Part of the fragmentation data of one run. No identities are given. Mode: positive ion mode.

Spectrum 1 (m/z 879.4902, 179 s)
strong (>30%): 211.143 226.119 326.204 337.138 345.177 535.323 547.277 632.332 662.335 879.490
medium (5-30%): 183.147 307.130 309.143 325.187 327.208 338.140 340.211 404.180 422.251 434.195 436.257 439.254 507.333 517.266 518.271 519.287 529.265 548.279 555.310 565.292 633.328 644.331 663.342 717.394 733.356 842.387

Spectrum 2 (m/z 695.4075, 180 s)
strong (>30%): 226.118 372.187 695.407
medium (5-30%): 183.149 198.123 211.144 227.121 257.124 258.109 275.135 355.161 373.190
weak (<5%): 115.087 147.076 212.147 241.082 306.217 324.228 356.163 374.192 421.280 485.271 549.339 582.324

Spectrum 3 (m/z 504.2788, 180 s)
strong (>30%): 226.118
medium (5-30%): 115.086 138.091 182.128 183.113 183.148 198.123 200.138 210.123 227.122 228.131 230.112 231.097 323.172 327.166 328.150 339.204 345.176 408.261 435.232 436.256
weak (<5%): 101.070 120.066 155.118 184.115 209.091 211.145 213.087 248.124 305.162 310.141 325.184 391.232 409.261 437.255 453.250

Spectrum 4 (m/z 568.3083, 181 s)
strong (>30%): 226.119 345.176
medium (5-30%): 115.086 129.065 146.095 183.148 198.123 211.118 212.102 213.087 227.120 230.113 231.096 239.113 240.097 248.122 257.125 305.162 323.170 327.165 328.153 338.183 339.176 339.193 341.146 346.178 356.191 408.262 436.254 563.296
weak (<5%): 101.071 244.127 310.137 311.172 325.185 357.195

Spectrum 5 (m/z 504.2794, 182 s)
strong (>30%): 183.113 226.118
medium (5-30%): 115.086 162.088 183.149 185.092 198.123 200.139 210.123 227.122 228.135 230.115 231.096 244.171 248.122 323.174 325.188 327.164 328.152 345.181 408.261 435.237 436.253
weak (<5%): 101.069 120.067 182.128 201.139 212.102 213.085 294.182 305.162 308.158 339.203 340.203 346.186 453.241

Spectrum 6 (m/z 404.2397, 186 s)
strong (>30%): 110.072 156.077 199.180 257.124 354.177
medium (5-30%): 86.096 111.075 157.079 171.111 183.111 194.084 195.078 196.071 199.105 200.181 211.115 212.102 223.083 227.173 228.134 235.071 239.114 240.119 254.112 267.111 278.111 279.098 296.127 336.168 346.151 355.179
weak (<5%): 143.116 167.090 197.126 200.139 249.096

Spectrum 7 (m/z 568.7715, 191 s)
strong (>30%): 217.118 314.170 375.184 436.194
medium (5-30%): 110.072 136.077 162.102 190.097 195.114 197.105 211.145 212.104 218.120 235.120 244.129 247.107 281.125 299.136 315.173 339.143 367.135 375.683 391.179 408.198 418.183 437.192 533.249
weak (<5%): 126.055 184.108 271.139 291.117 349.128 390.186 451.235 464.187 538.269

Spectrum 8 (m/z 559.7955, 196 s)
strong (>30%): 226.119
medium (5-30%): 115.087 129.066 183.151 195.077 197.128 198.124 212.103 213.124 214.125 227.122 230.114 231.098 240.098 248.124 323.171 327.167 328.151 339.163 345.176 408.262 436.256 437.257
weak (<5%): 167.083 211.146 223.070 241.099 245.130 305.159 310.146 311.173 339.200 346.179 419.224 555.317 557.310

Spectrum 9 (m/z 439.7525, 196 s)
strong (>30%): 169.133 185.165 197.128 226.119 245.113
medium (5-30%): 115.087 181.097 186.168 198.125 209.092 211.147 213.159 227.104 246.116 310.210 355.163 422.237
weak (<5%): 86.098 116.091 148.061 170.136 182.100 183.146 199.114 208.103 266.187 294.180 311.210 325.181 356.140 409.278 423.249

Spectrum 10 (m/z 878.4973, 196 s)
strong (>30%): 226.118 245.113 470.224 666.346 878.495
medium (5-30%): 169.134 197.127 198.124 213.160 227.120 310.212 381.288 409.281 422.240 423.242 453.194 471.226 634.388 667.346
weak (<5%): 185.163 214.165 246.120 296.197 311.218 325.189 355.160 394.246 410.281 472.232 635.397 668.359

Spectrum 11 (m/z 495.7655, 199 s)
strong (>30%): 226.118
medium (5-30%): 115.087 143.118 171.113 183.112 183.150 198.124 211.144 213.087 227.120 230.112 231.098 270.180 305.162 310.138 323.172 327.166 328.152 345.176 408.259 419.228 436.218 436.255 437.259
weak (<5%): 120.066 138.093 184.152 185.168 209.094 212.101 225.158 248.124 308.165 322.175 339.207 494.223

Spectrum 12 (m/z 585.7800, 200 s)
strong (>30%): 263.137
medium (5-30%): 102.053 110.072 116.070 153.069 162.094 169.139 183.145 200.140 216.104 228.133 237.133 244.106 245.133 263.178 264.142 269.109 279.139 280.142 297.196 307.164 337.212 374.177 380.129 391.179 443.683 445.170 476.188 494.226 549.268 554.224 555.225 564.223 565.193 582.227 583.290

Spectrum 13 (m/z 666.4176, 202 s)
strong (>30%): 244.129
medium (5-30%): 147.076 183.149 185.165 211.143 213.160 245.132 310.213 454.265
weak (<5%): 184.151 227.102 311.215 395.301 423.294 455.269

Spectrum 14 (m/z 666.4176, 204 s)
strong (>30%): 211.144 244.129
medium (5-30%): 147.075 183.150 185.167 199.114 212.150 213.160 217.114 226.122 227.101 227.170 245.133 310.216 311.221 324.230 340.256 407.179 423.299 439.288 447.673 454.265 534.206 534.712
weak (<5%): 329.156 331.160 395.317 423.268 436.261 455.272 456.262 503.869 525.080 553.187 570.163 605.732

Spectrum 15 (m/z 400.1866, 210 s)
strong (>30%): 328.657
medium (5-30%): 177.079 183.113 183.150 210.104 237.054 240.102 248.112 257.123 264.066 272.117 273.136 281.118 282.071 282.149 286.119 295.140 298.145 308.089 310.072 311.128 314.140 320.148 329.157 329.655 332.128 333.158 337.667 351.665 364.168 368.152 377.144 382.163 400.187

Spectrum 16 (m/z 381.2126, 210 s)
strong (>30%): 116.072 183.113 183.148 198.125 226.119
medium (5-30%): 84.048 94.018 115.086 129.067 138.093 147.073 181.097 184.118 184.152 186.169 208.112 209.076 209.138 211.107 211.147 212.146 227.123 233.158 237.871 261.091 276.169 294.160 305.157 309.665 311.043 317.095 322.168 323.157 323.177 326.204 332.678

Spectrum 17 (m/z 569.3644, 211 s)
strong (>30%): 156.075 199.181 227.175 230.114 354.176
medium (5-30%): 86.099 116.074 129.113 164.109 171.075 172.089 183.111 195.077 196.060 211.140 212.105 213.091 226.116 228.132 228.177 241.191 245.118 249.159 277.193 296.193 308.156 309.148 325.193 326.178 328.655 340.263 355.175 425.241 454.301 468.218 469.223

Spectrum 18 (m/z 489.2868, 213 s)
strong (>30%): 171.149 199.144 226.118 245.113
medium (5-30%): 115.087 169.133 183.150 197.128 198.124 200.146 209.092 211.145 246.115 296.196 310.211 312.228 325.188 409.283 422.239 453.197 470.223
weak (<5%): 148.060 172.153 181.097 195.147 212.148 213.160 227.105 294.182 294.219 297.199 311.209 338.205 355.165 394.249 395.266

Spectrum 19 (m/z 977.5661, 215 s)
strong (>30%): 226.119 245.114 470.225 666.345 977.566
medium (5-30%): 169.134 197.129 199.143 227.122 246.117 312.228 409.280 422.241 471.228 508.350 667.346 733.461 779.426
weak (<5%): 198.124 211.143 296.202 310.213 313.230 394.246 395.262 410.289 423.244 424.256 453.195 472.230 480.354 509.355 668.354 734.465 780.430

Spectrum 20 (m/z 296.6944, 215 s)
strong (>30%): 110.072 166.062 178.134 223.155 234.124 251.151
medium (5-30%): 86.095 93.048 138.066 179.133 190.134 205.145 233.138 235.127 252.153 261.135
weak (<5%): 94.053 95.064 125.108 139.064 165.071 167.066 191.132 206.131 207.157 224.159 229.154 237.169 249.150 279.140 287.187

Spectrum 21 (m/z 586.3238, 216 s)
strong (>30%): 116.069 178.122 183.149 211.143 214.145 226.119 249.157 275.174 279.172 293.189 303.169 341.180 416.254 420.254 531.317 532.322 549.328
medium (5-30%): 169.136 180.102 198.118 212.147 276.180 289.158 304.178 307.165 321.179 324.160 325.175 340.196 343.189 390.240 402.234 436.237 438.258 456.273 550.323

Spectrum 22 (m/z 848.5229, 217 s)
strong (>30%): 226.118 341.182 537.303
medium (5-30%): 169.134 197.128 198.124 199.144 211.144 227.121 310.213 312.228 324.156 342.184 409.280 422.240 468.212 508.349 538.306 650.385 733.458 848.523
weak (<5%): 171.151 296.196 311.173 325.186 338.208 339.169 343.185 395.265 410.283 480.355 509.353 651.393 678.354 734.464 793.414

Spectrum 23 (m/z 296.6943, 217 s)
strong (>30%): 110.071 166.061 178.133 223.155 233.140 234.122 251.151
medium (5-30%): 86.098 95.064 138.059 148.047 167.064 169.026 171.043 179.134 190.134 192.098 201.111 205.145 206.127 208.053 208.162 221.081 223.110 224.151 225.108 235.129 252.153 254.080 261.131 268.151 271.094 281.865 282.158 293.167 294.124

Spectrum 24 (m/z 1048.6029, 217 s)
strong (>30%): 226.119 245.113 470.225 666.346 1048.603
medium (5-30%): 270.181 310.214 367.235 383.264 422.240 471.226 480.318 579.386 580.391 667.348 779.431 804.496
weak (<5%): 171.113 198.126 227.121 246.117 268.166 271.184 355.271 384.267 423.244 437.307 453.200 466.304 472.229 481.321 551.392 668.349 780.432 805.502

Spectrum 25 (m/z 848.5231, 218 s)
strong (>30%): 226.118 341.182 537.302
medium (5-30%): 169.133 197.129 198.124 199.144 227.121 310.212 312.228 324.156 342.185 409.281 422.240 508.348 538.307 650.387 733.460 848.522
weak (<5%): 171.149 211.143 244.131 296.197 311.212 338.207 395.265 410.283 423.244 480.354 509.351 651.389 734.463

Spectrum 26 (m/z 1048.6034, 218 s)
strong (>30%): 226.119 245.113 470.225 666.343 1048.601
medium (5-30%): 171.113 270.180 367.234 383.263 422.239 471.226 480.318 579.386 580.387 667.349 779.429 804.495 805.500
weak (<5%): 198.123 211.144 227.121 246.115 268.166 271.184 310.215 324.225 355.270 384.267 437.314 453.197 466.303 472.231 481.324 551.399 668.344 780.428

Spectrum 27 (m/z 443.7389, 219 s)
strong (>30%): 308.181 331.184 372.209 372.703 373.205 395.211
medium (5-30%): 180.103 228.128 260.160 269.162 280.150 281.158 308.685 317.184 321.686 322.183 322.681 323.170 330.691 331.683 363.697 364.198 373.709 374.207 386.702 387.197 395.717 396.214 435.223 435.730 436.230 443.736
weak (<5%): 233.131 368.190 374.698

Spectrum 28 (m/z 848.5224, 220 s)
strong (>30%): 226.118 341.181 537.302
medium (5-30%): 169.133 197.128 198.124 199.144 227.121 310.212 312.228 342.185 409.280 422.239 508.348 538.306 650.386 733.459 848.522
weak (<5%): 171.149 211.144 244.128 296.197 311.212 324.155 338.206 343.186 395.264 410.283 423.242 480.354 509.351 734.463

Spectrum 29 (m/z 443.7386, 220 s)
strong (>30%): 308.181 331.182 372.209 372.704 373.204 386.700 395.212 435.228
medium (5-30%): 180.101 224.118 233.134 260.161 269.162 281.165 308.684 309.182 314.158 314.670 317.189 321.682 322.182 322.679 323.169 323.672 324.181 330.690 331.682 363.694 364.199 373.703 386.203 387.203 387.696 395.712 435.727 443.740

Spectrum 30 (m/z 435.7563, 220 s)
strong (>30%): 171.149 199.145 266.111 363.164 416.224
medium (5-30%): 115.089 116.071 169.056 169.132 197.128 211.141 220.105 226.119 249.083 304.199 333.189 334.173 341.182 350.206 365.175 372.701 403.270 417.212 418.227

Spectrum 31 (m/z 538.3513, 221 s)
strong (>30%): 183.146 211.141 213.157
medium (5-30%): 116.069 184.149 185.162 229.152 310.207 326.202
weak (<5%): 86.098 186.165 212.144 214.161 311.211 327.205 395.293 423.294

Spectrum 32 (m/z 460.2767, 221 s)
strong (>30%): 143.116 169.131 171.110 226.116 270.176
medium (5-30%): 115.084 116.069 169.094 172.115 183.146 185.161 197.126 198.121 199.144 211.141 213.157 225.155 227.103 268.162 310.207 324.152 339.233 341.177 367.229 383.262
weak (<5%): 101.070 171.146 181.092 269.164 271.181 293.184 294.177 297.155 311.205 342.181 422.233

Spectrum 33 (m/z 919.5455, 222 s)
strong (>30%): 226.115 270.177 341.177 537.294 919.544
medium (5-30%): 171.111 310.207 342.179 367.227 383.259 422.234 480.311 538.296 579.376 580.380 650.376 804.483
weak (<5%): 169.131 197.124 198.121 225.156 227.117 268.161 271.180 324.151 355.266 384.264 409.277 423.235 437.304 466.294 481.316 539.299 551.384 651.379 805.486

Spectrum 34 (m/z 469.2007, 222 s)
strong (>30%): 84.079 137.019 143.115 159.090 171.110 188.067 220.093 226.113 270.175 333.185 363.160 462.223
medium (5-30%): 115.083 116.069 132.080 156.111 179.038 197.126 198.119 205.092 233.073 237.122 266.109 287.184 292.126 310.203 316.163 324.149 339.232 341.176 383.262 416.223 417.208 423.197 463.221 469.197

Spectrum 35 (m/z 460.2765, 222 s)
strong (>30%): 143.116 169.131 171.110 198.121 226.115 270.177
medium (5-30%): 115.085 116.069 144.118 169.093 172.113 183.145 185.161 197.125 199.139 211.141 213.157 225.158 227.102 268.162 271.179 310.208 324.151 341.177 367.229 383.259 422.231
weak (<5%): 171.147 181.092 197.162 244.126 297.150 311.204 325.154 339.233 342.181

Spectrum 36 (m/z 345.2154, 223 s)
strong (>30%): 110.070 116.069 166.059 178.130 223.152 234.120 251.146
medium (5-30%): 138.065 190.131 211.141 224.155 233.137 235.124 252.148 261.131 279.141
weak (<5%): 86.095 111.072 122.070 167.060 179.134 183.145 205.140 206.127 207.159 253.152 262.132 280.138

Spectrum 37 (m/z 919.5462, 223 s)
strong (>30%): 226.115 270.177 341.176 537.294 919.545
medium (5-30%): 171.110 227.118 310.208 342.180 367.229 383.259 422.233 480.310 538.297 579.377 580.380 650.377 804.483
weak (<5%): 169.131 197.125 198.121 225.156 268.161 271.181 324.150 343.182 355.264 384.262 423.236 437.304 466.295 481.315 539.300 551.384 651.381 805.487

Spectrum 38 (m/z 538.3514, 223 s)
strong (>30%): 183.147 211.141
medium (5-30%): 184.150 185.163 212.147 213.157 229.152 310.208 326.203
weak (<5%): 116.069 120.080 121.082 130.084 141.100 159.089 186.163 226.117 239.135 255.171 261.162 311.207 324.227 327.199 383.171 395.292 423.295 424.292

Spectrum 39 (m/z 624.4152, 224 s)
strong (>30%): 169.133 171.149 197.128 199.144 312.191 622.029
medium (5-30%): 116.071 170.136 183.148 198.132 200.147 211.144 215.139 294.219 296.197 310.212 312.226 313.194 338.208 409.281 425.276 508.348
weak (<5%): 172.152 212.148 213.159 267.209 282.216 311.215 313.227 381.287 395.266 410.284 426.278 480.355 509.351 540.005

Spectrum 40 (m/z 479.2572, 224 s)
strong (>30%): 295.173 407.728 408.221 408.722 430.732 470.745
medium (5-30%): 86.097 226.123 226.161 259.146 268.147 286.168 295.674 304.180 304.676 308.178 335.692 343.698 344.203 344.699 357.203 357.696 358.198 366.208 366.704 372.709 385.217 399.211 409.219 422.217 422.721 431.230 434.201 471.242 471.738 479.256

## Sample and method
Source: Homo sapiens
MS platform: maXis
Sample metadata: extract: methanol-water (4:1); clinical group: healthy; material: breast milk; method: positive ESI, C18 RP-UPLC, maXis Impact, 5 uL injection
